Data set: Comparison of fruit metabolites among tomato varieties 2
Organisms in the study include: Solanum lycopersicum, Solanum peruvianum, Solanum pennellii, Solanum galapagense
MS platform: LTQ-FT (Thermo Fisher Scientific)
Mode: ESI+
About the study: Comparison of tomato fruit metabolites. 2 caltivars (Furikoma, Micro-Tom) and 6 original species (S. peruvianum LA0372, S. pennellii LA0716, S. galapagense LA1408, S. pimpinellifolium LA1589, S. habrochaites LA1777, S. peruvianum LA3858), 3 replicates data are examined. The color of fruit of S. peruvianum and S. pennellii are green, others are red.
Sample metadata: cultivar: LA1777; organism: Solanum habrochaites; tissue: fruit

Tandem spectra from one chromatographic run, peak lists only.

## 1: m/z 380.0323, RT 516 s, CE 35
<mzs>311.912</mzs>
<intensities>100</intensities>

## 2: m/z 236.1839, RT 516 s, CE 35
<mzs>86.122 166.190 207.923 218.234 190.186</mzs>
<intensities>100 3 1 1 1</intensities>

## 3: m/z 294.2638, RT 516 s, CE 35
<mzs>249.069 173.112</mzs>
<intensities>100 2</intensities>

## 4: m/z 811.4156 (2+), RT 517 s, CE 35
<mzs>736.965 680.252 1165.526 788.319 680.956 666.152 722.797 794.053 1164.652 1222.593 1066.466 788.970 667.014 728.082 723.540 1166.550 802.103 1221.569</mzs>
<intensities>100 38 13 13 10 9 9 6 6 6 5 5 4 4 4 4 4 3</intensities>

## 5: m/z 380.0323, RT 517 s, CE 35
<mzs>311.994</mzs>
<intensities>100</intensities>

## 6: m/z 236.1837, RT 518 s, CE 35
<mzs>86.095 166.207 208.103 218.106 190.096</mzs>
<intensities>100 2 2 1 1</intensities>

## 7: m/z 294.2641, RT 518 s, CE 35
<mzs>249.134 172.999</mzs>
<intensities>100 2</intensities>

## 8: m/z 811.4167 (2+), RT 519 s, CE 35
<mzs>737.026 680.173 1165.477 736.328 680.954 788.279 722.852 666.197 793.585 1222.547 1164.487 1166.489 1066.530 789.103 1221.643 802.146 995.583 1065.379</mzs>
<intensities>100 37 16 15 14 12 12 10 7 7 7 6 6 5 4 4 4 3</intensities>

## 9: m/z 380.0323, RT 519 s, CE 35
<mzs>311.984</mzs>
<intensities>100</intensities>

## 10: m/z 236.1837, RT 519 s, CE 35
<mzs>86.089 87.109 166.195 208.059 180.108</mzs>
<intensities>100 59 3 1 1</intensities>

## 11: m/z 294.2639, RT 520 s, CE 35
<mzs>249.093 173.122</mzs>
<intensities>100 2</intensities>

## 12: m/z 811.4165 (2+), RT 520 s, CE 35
<mzs>736.750 680.267 737.469 788.471 1165.526 680.999 793.656 666.275 1164.591 722.748 1222.420 1166.442 1066.463 723.528 666.964 1065.459 728.090 995.481</mzs>
<intensities>100 54 33 26 23 19 15 14 14 13 9 8 7 6 6 5 5 5</intensities>
